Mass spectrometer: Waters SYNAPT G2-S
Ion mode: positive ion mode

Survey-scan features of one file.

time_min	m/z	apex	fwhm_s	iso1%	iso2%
11.89	612.1781	1.7e3	45	-	-
11.89	156.1128	1.6e3	25	-	-
11.89	787.8992	1.6e3	33	-	-
11.89	256.1291	1.6e3	38	-	-
11.89	111.0916	1.5e3	29	-	-
11.89	403.2648	1.5e3	38	-	-
11.95	831.4275	5.7e3	34	58	-
11.95	300.1182	4.5e3	47	-	-
11.95	416.2184	3.4e3	54	-	-
11.95	291.1537	3.2e3	66	-	-
11.95	344.1809	2.7e3	29	-	-
11.95	759.7304	2.0e3	21	-	-
11.95	817.4197	1.9e3	33	-	-
11.95	812.3973	1.7e3	26	-	-
11.95	786.5960	1.6e3	59	-	-
11.95	220.1072	1.5e3	29	-	-
12.04	318.1285	5.8e3	47	-	-
12.04	309.1647	5.4e3	47	-	-
12.04	238.1180	5.4e3	50	-	-
12.04	190.0970	5.1e3	47	-	-
12.04	282.1077	3.9e3	50	-	-
12.04	471.2169	3.1e3	38	-	-
12.04	359.2643	2.8e3	34	-	-
12.04	295.1491	2.6e3	59	-	-
12.04	658.6860	2.3e3	47	-	-
12.04	828.0714	2.0e3	38	-	-
12.04	788.1469	1.6e3	29	-	-
12.10	589.2877	5.3e3	17	-	-
12.10	312.1644	4.3e3	29	-	-
12.10	273.1440	2.2e3	42	-	-
12.10	559.8063	2.1e3	26	94	-
12.10	411.2949	1.7e3	59	-	-
12.10	625.3388	1.7e3	25	-	-
12.16	818.4223	2.4e3	47	-	-
12.16	625.5513	2.1e3	21	-	-
12.16	590.2820	2.0e3	34	-	-
12.24	206.1515	2.5e4	68	26	-
12.24	352.2217	2.9e3	80	-	-
12.24	625.3505	2.1e3	34	-	-
12.24	814.4213	1.8e3	43	-	-
12.24	296.1693	1.6e3	85	-	-
12.24	275.2066	1.5e3	97	-	-
12.24	831.9189	1.5e3	29	-	-
12.30	664.7817	8.5e4	26	75	-
12.30	543.1298	7.1e4	17	21	11
12.30	527.1553	1.7e4	17	-	-
12.30	428.0348	1.2e4	21	-	-
12.30	683.7598	1.0e4	26	83	-
12.30	542.1453	9.8e3	17	-	-
12.30	144.1018	9.5e3	26	-	-
12.30	635.7671	9.2e3	30	79	-
12.30	675.7734	7.7e3	26	70	-
12.30	676.2730	5.4e3	33	43	-
12.30	763.8125	2.2e3	26	-	-
12.30	746.3692	1.7e3	37	-	-
12.39	828.4197	4.4e3	94	41	25
12.39	810.1794	4.0e3	59	-	-
12.39	709.7824	3.9e3	42	-	-
12.39	444.7279	3.5e3	68	46	-
12.39	710.3665	3.0e3	59	-	-
12.39	808.9204	2.3e3	30	-	-
12.39	813.7837	2.2e3	30	-	-
12.39	746.2913	1.8e3	29	-	-
12.45	613.1562	3.0e5	17	22	-
12.45	651.1121	1.2e5	17	-	-
12.45	484.1144	5.3e4	21	-	-
12.45	355.0719	2.9e4	17	-	-
12.45	775.2085	1.8e4	17	36	-
12.45	130.0497	1.4e4	26	-	-
12.45	810.0486	8.2e3	25	-	-
12.45	810.1080	6.7e3	30	-	-
12.45	550.1237	6.2e3	17	-	-
12.45	813.1676	6.0e3	21	-	-
12.45	379.1030	5.5e3	12	-	-
12.45	762.3984	4.4e3	21	-	-
12.45	161.1283	4.3e3	33	-	-
12.45	346.0868	3.8e3	25	-	-
12.45	129.1020	3.8e3	33	-	-
12.45	303.2020	3.5e3	34	-	-
12.45	809.9253	3.1e3	80	134	-
12.45	762.3425	2.9e3	47	-	-
12.45	811.5460	2.5e3	50	84	-
12.45	811.4230	2.5e3	76	109	-
12.45	812.4831	2.4e3	16	-	-
12.45	810.4862	2.1e3	63	-	-
12.45	811.6674	2.1e3	34	-	-
12.45	830.1499	2.0e3	26	-	-
12.45	596.7912	1.9e3	16	-	-
12.45	814.4941	1.8e3	30	-	-
12.45	813.2351	1.7e3	25	-	-
12.53	251.1132	1.4e4	34	17	-
12.53	310.1866	1.3e4	34	-	-
12.53	828.2447	6.6e3	50	-	-
12.53	809.9852	6.5e3	21	-	-
12.53	153.1022	5.7e3	26	-	-
12.53	710.0713	4.9e3	63	-	-
12.53	762.6347	4.1e3	21	-	-
12.53	811.6046	4.0e3	34	81	-
12.53	762.5751	3.9e3	42	-	-
12.53	810.2355	3.8e3	55	-	-
12.53	811.7359	3.4e3	43	-	-
12.53	811.8641	3.3e3	42	63	-
12.53	170.1287	3.1e3	26	-	-
12.53	188.1388	2.8e3	21	-	-
12.53	830.2878	2.6e3	25	-	-
12.53	811.8038	2.6e3	26	-	-
12.53	814.7341	2.4e3	26	-	-
12.53	814.6178	2.1e3	47	-	-
12.53	844.5907	2.0e3	38	-	-
12.53	809.9113	2.0e3	21	-	-
12.53	763.7463	1.9e3	30	-	-
12.53	844.4384	1.7e3	21	-	-
12.53	142.0860	1.6e3	21	-	-
12.53	764.9850	1.6e3	21	-	-
12.53	820.9247	1.6e3	30	-	-
12.53	780.3783	1.5e3	92	-	-
12.53	178.0973	1.5e3	16	-	-
12.59	812.7334	4.4e3	30	-	-
12.59	710.2141	3.5e3	97	-	-
12.59	578.6254	3.0e3	16	97	-
12.59	762.6956	2.9e3	26	-	-
12.59	810.3596	2.7e3	30	-	-
12.59	830.4345	2.7e3	21	-	-
12.59	812.6836	2.2e3	16	-	-
12.59	814.5506	1.6e3	30	-	-
12.59	765.3937	1.5e3	73	-	-
12.65	385.7150	6.8e3	30	49	-
12.65	828.0840	5.1e3	63	67	-
12.65	710.3558	2.7e3	94	-	-
12.65	720.3781	2.3e3	34	-	-
12.65	816.4229	1.5e3	54	-	-
12.65	811.2993	1.5e3	34	-	-
12.73	491.7594	3.7e3	25	54	-
12.73	843.4139	2.4e3	42	-	-
12.73	831.7441	2.3e3	46	-	-
12.73	646.3158	1.8e3	130	-	-
12.73	276.1913	1.8e3	22	-	-
12.73	709.6427	1.6e3	63	-	-
12.79	827.9191	5.5e3	68	-	-
12.79	828.7468	3.6e3	30	-	-
12.79	709.7873	2.7e3	50	-	-
12.79	846.6371	1.5e3	26	-	-
12.79	749.3678	1.5e3	38	-	-
12.88	427.7311	4.8e3	47	58	-
12.88	827.7509	2.4e3	43	-	-
12.88	827.9647	2.1e3	21	-	-
12.88	815.4111	1.7e3	26	-	-
12.94	834.5717	2.9e3	17	-	-
12.94	792.3894	2.3e3	26	-	-
12.94	809.0492	2.3e3	38	-	-
12.94	795.3799	1.8e3	46	-	-
13.02	709.9305	4.4e3	89	-	-
13.02	561.2812	4.1e3	59	63	-
13.02	455.7620	2.4e3	54	56	-
13.02	836.4156	2.2e3	30	-	-
13.02	823.4070	1.9e3	26	-	-
13.02	811.5937	1.8e3	26	-	-
13.08	184.0731	9.4e4	17	-	-
13.08	793.3940	5.2e3	51	-	-
13.08	793.1961	3.8e3	30	-	-
13.08	793.5912	3.3e3	47	-	-
13.08	828.5898	3.1e3	16	63	-
13.08	785.4103	1.6e3	35	-	-
13.14	542.1450	6.4e3	16	-	-
13.14	710.0790	3.1e3	35	-	-
13.14	793.1819	2.5e3	43	-	-
13.14	814.0433	1.8e3	89	-	-
13.14	846.7839	1.7e3	38	-	-
13.23	480.7746	1.6e4	17	46	-
13.23	400.2649	3.0e3	47	-	-
13.23	406.1801	2.7e3	16	-	-
13.23	810.2983	2.2e3	33	-	-
13.23	792.9976	2.0e3	43	-	-
13.23	813.8632	1.6e3	68	-	-
13.29	794.4137	5.5e3	47	-	-
13.29	476.2757	2.1e3	33	-	-
13.37	838.4077	2.5e3	25	-	-
13.37	759.8927	1.7e3	22	-	-
13.43	328.6942	2.3e4	21	42	-
13.43	656.3799	6.2e3	21	-	-
13.58	813.3939	4.4e3	33	64	-
13.64	580.3153	4.7e3	30	59	-
13.72	844.1516	4.4e3	21	-	-
13.72	848.4480	2.7e3	47	-	-
13.78	705.1814	4.2e4	17	-	-
13.78	298.1863	2.7e4	26	-	-
13.78	239.1132	2.5e4	26	-	-
13.78	689.2056	1.3e4	26	-	-
13.78	841.8487	4.9e3	51	-	-
13.78	842.2487	4.7e3	54	60	-
13.78	810.9953	3.9e3	38	-	-
13.78	847.5507	3.8e3	33	-	-
13.78	807.1404	3.7e3	30	-	-
13.78	845.4110	3.2e3	37	83	-
13.78	845.9019	2.9e3	33	93	-
13.86	839.4513	2.1e4	17	-	-
13.86	763.1334	2.1e4	14	-	-
13.86	763.1818	1.9e4	17	-	-
13.86	799.6710	1.8e4	21	-	-
13.86	839.3038	1.7e4	14	-	-
13.86	763.2726	1.7e4	14	-	-
13.86	763.2235	1.6e4	17	-	-
13.86	839.4006	1.5e4	21	48	43
13.86	799.4301	1.5e4	21	-	-
13.86	799.6226	1.4e4	14	-	-
13.86	799.3838	1.4e4	14	-	-
13.86	763.0904	1.3e4	21	-	-
13.86	729.9576	1.1e4	26	-	-
13.86	799.4870	8.5e3	51	-	-
13.86	763.4516	7.4e3	25	-	-
13.86	841.4973	5.8e3	42	-	-
13.86	763.3767	5.6e3	33	-	-
13.86	832.4007	5.5e3	30	-	-
13.86	840.5025	5.1e3	30	-	-
13.86	801.1853	4.9e3	30	-	-
13.86	800.5237	4.8e3	51	-	-
13.86	801.4836	4.8e3	51	-	-
13.86	803.6330	4.7e3	38	-	-
13.86	842.8978	4.5e3	73	-	-
13.86	764.9455	4.5e3	30	-	-
13.86	770.6277	4.3e3	30	-	-
13.86	847.7789	4.3e3	21	-	-
13.86	841.1525	4.2e3	51	-	-
13.86	840.4420	4.1e3	68	-	-
13.86	843.9923	3.9e3	46	-	-
13.86	803.7532	3.8e3	47	-	-
13.86	843.6017	3.7e3	38	-	-
13.86	843.2026	3.6e3	30	-	-
13.86	807.3399	3.3e3	42	-	-
13.86	800.3358	3.1e3	43	-	-
13.86	845.4418	3.0e3	51	-	-
13.93	763.3636	1.3e4	25	-	-
13.93	792.0668	6.6e3	30	83	-
13.93	763.4119	6.2e3	30	-	-
13.93	839.1969	5.5e3	35	-	-
13.93	791.9038	5.0e3	51	115	-
13.93	839.1020	4.6e3	21	-	-
13.93	841.6019	4.3e3	46	-	-
13.93	801.9099	3.7e3	21	-	-
13.93	810.8923	3.1e3	33	-	-
13.93	843.7759	2.7e3	37	-	-
14.01	835.2526	3.6e4	12	21	26
14.01	835.1482	3.2e4	30	-	-
14.01	835.3085	2.9e4	12	-	-
14.01	835.2006	2.4e4	12	20	29
14.01	835.3605	2.4e4	12	42	51
14.01	835.4089	2.4e4	12	58	26
14.01	835.0929	2.0e4	12	-	-
14.01	835.4659	1.8e4	16	39	-
14.01	793.5417	1.7e4	12	-	-
14.01	793.4923	1.7e4	17	-	-
14.01	808.8959	1.5e4	16	-	-
14.01	808.6922	1.4e4	25	-	-
14.01	835.0407	1.4e4	21	-	-
14.01	808.7413	1.3e4	25	-	-
14.01	808.8445	1.3e4	17	40	-
14.01	793.5891	1.3e4	26	-	-
14.01	808.7900	1.3e4	12	-	-
14.01	835.5170	1.2e4	12	-	-
14.01	793.3873	1.1e4	25	38	-
14.01	836.5125	1.1e4	17	73	-
14.01	834.9905	9.7e3	12	-	-
14.01	808.6414	9.4e3	25	-	-
14.01	793.6414	9.3e3	17	-	-
14.01	793.7420	8.4e3	17	-	-
14.01	808.9935	6.9e3	12	61	-
14.01	809.0447	6.8e3	38	-	-
14.01	809.9464	6.7e3	17	-	-
14.01	770.2833	6.7e3	26	-	-
14.01	808.8065	6.6e3	38	-	-
14.01	755.9956	6.4e3	30	-	-
14.01	808.9392	6.0e3	51	-	-
14.01	836.6653	5.6e3	21	81	-
14.01	837.5666	5.4e3	51	-	-
14.01	839.5124	4.7e3	80	-	-
14.01	756.6412	4.4e3	38	-	-
14.07	793.4408	7.4e3	21	-	-
14.07	770.4071	6.3e3	38	-	-
14.07	794.5353	6.2e3	25	-	-
14.07	839.3626	6.2e3	30	-	-
14.07	679.0617	4.6e3	30	-	-
14.07	548.7998	4.5e3	17	-	-
14.07	803.6974	3.5e3	17	-	-
14.07	756.1369	2.7e3	33	-	-
14.13	792.0771	5.8e3	51	-	-
14.13	842.6184	4.8e3	43	-	-
14.13	843.3989	4.1e3	51	-	-
14.13	836.2469	4.0e3	25	-	-
14.13	793.7000	3.4e3	26	-	-
14.13	803.3963	2.9e3	21	-	-
14.13	804.0993	2.7e3	35	-	-
14.21	803.8110	6.2e3	35	-	-
14.21	803.6003	5.9e3	21	-	-
14.21	803.9030	5.2e3	42	-	-
14.21	730.8259	4.8e3	25	-	-
14.21	803.4983	4.6e3	30	124	-
14.21	838.4013	3.2e3	59	-	-
14.28	814.4725	5.6e3	47	-	-
14.36	820.9926	1.1e4	14	-	-
14.36	821.1932	7.6e3	26	-	-
14.36	821.3977	5.0e3	38	-	-
14.36	763.2819	4.2e3	54	-	-
14.36	836.4062	3.8e3	25	-	-
14.36	837.1614	3.3e3	38	-	-
14.42	770.7279	1.9e4	21	-	-
14.42	363.1150	1.4e4	21	-	-
14.42	660.7687	1.3e4	21	-	-
14.42	770.5607	1.2e4	21	120	-
14.42	660.9110	1.2e4	21	-	-
14.42	771.0614	1.2e4	21	-	-
14.42	660.6247	1.1e4	21	-	-
14.42	661.0552	9.5e3	17	-	-
14.42	820.7925	8.9e3	22	-	-
14.42	770.3875	6.2e3	26	-	-
14.42	325.1596	5.0e3	16	-	-
14.42	730.5489	3.6e3	26	-	-
14.42	841.2433	3.1e3	25	-	-
14.50	819.0485	4.3e3	26	-	-
14.50	846.7895	3.7e3	38	-	-
14.57	849.1394	4.6e3	21	-	-
14.57	799.4361	4.2e3	21	-	-
14.57	843.0005	3.5e3	30	-	-
14.57	814.6768	3.3e3	54	-	-
14.57	478.7824	2.8e3	25	-	-
14.57	845.7543	2.4e3	21	-	-
14.63	814.1952	3.5e3	43	-	-
14.63	754.3121	3.2e3	47	-	-
14.63	823.5615	2.7e3	42	-	-
14.63	794.4192	2.4e3	38	-	-
14.71	615.3460	1.7e4	42	68	-
14.71	818.9410	4.1e3	54	-	-
14.71	798.4213	2.4e3	42	-	-
14.77	515.7638	5.9e3	22	-	-
14.77	814.5409	4.7e3	54	-	-
14.77	816.4150	4.7e3	68	-	-
14.77	745.3778	3.9e3	38	-	-
14.77	763.6402	3.8e3	30	-	-
14.77	798.1576	3.5e3	33	97	-
14.77	754.0593	3.4e3	43	-	-
14.77	849.7702	3.3e3	30	-	-
14.77	826.6840	3.1e3	21	-	-
14.77	821.6745	3.1e3	37	-	-
14.77	847.8012	2.9e3	38	-	-
14.77	849.4464	2.5e3	26	-	-
14.77	821.1094	2.2e3	17	-	-
14.85	814.1427	2.8e4	21	-	-
14.85	746.3806	2.6e4	21	-	-
14.85	814.0457	2.3e4	33	-	-
14.85	814.2328	2.2e4	25	-	-
14.85	814.4140	1.9e4	21	-	-
14.85	746.2127	1.8e4	17	103	-
14.85	828.8750	1.7e4	21	-	-
14.85	828.7826	1.6e4	17	-	-
14.85	689.0443	1.5e4	21	-	-
14.85	829.0572	1.4e4	17	-	-
14.85	828.6941	1.3e4	17	-	-
14.85	689.1986	1.2e4	17	-	-
14.85	828.5994	1.0e4	30	-	-
14.85	759.7192	1.0e4	21	135	-
14.85	814.6060	9.5e3	30	-	-
14.85	701.5104	8.6e3	17	-	-
14.85	813.8643	7.9e3	17	-	-
14.85	759.6335	7.4e3	21	165	-
14.85	816.1336	6.5e3	25	-	-
14.85	764.8010	5.5e3	21	-	-
14.85	701.5844	5.0e3	21	-	-
14.85	761.7250	4.6e3	30	-	-
14.85	749.6261	4.6e3	17	90	-
14.85	763.1626	4.5e3	59	-	-
14.85	790.4026	4.5e3	33	-	-
14.85	832.4191	4.4e3	67	-	-
14.85	817.4093	4.3e3	54	66	-
14.85	821.9334	4.2e3	26	-	-
14.85	827.2358	4.1e3	30	-	-
14.85	688.8106	4.0e3	30	-	-
14.85	813.6837	3.9e3	17	-	-
14.85	810.4033	3.7e3	33	-	-
14.85	798.4062	3.3e3	59	-	-
14.85	846.9555	2.5e3	51	-	-
14.92	814.0540	2.1e4	21	-	-
14.92	814.3258	2.1e4	21	-	-
14.92	746.2966	2.0e4	26	-	-
14.92	813.9587	1.8e4	26	-	-
14.92	828.9650	1.5e4	21	-	-
14.92	759.8837	1.5e4	30	-	-
14.92	759.8043	1.4e4	21	-	-
14.92	688.9661	1.3e4	21	-	-
14.92	746.6294	1.3e4	25	-	-
14.92	689.1211	1.2e4	21	-	-
14.92	813.8742	1.2e4	30	-	-
14.92	746.1246	9.8e3	21	193	-
14.92	829.1441	9.3e3	17	-	-
14.92	688.8893	9.1e3	25	-	-
14.92	814.5042	8.5e3	21	-	-
14.92	746.7095	8.5e3	26	-	-
14.92	814.5989	6.5e3	30	-	-
14.92	758.3837	6.3e3	26	-	-
14.92	817.8678	6.0e3	21	-	-
14.92	828.8621	5.9e3	47	-	-
14.92	701.6624	5.7e3	21	-	-
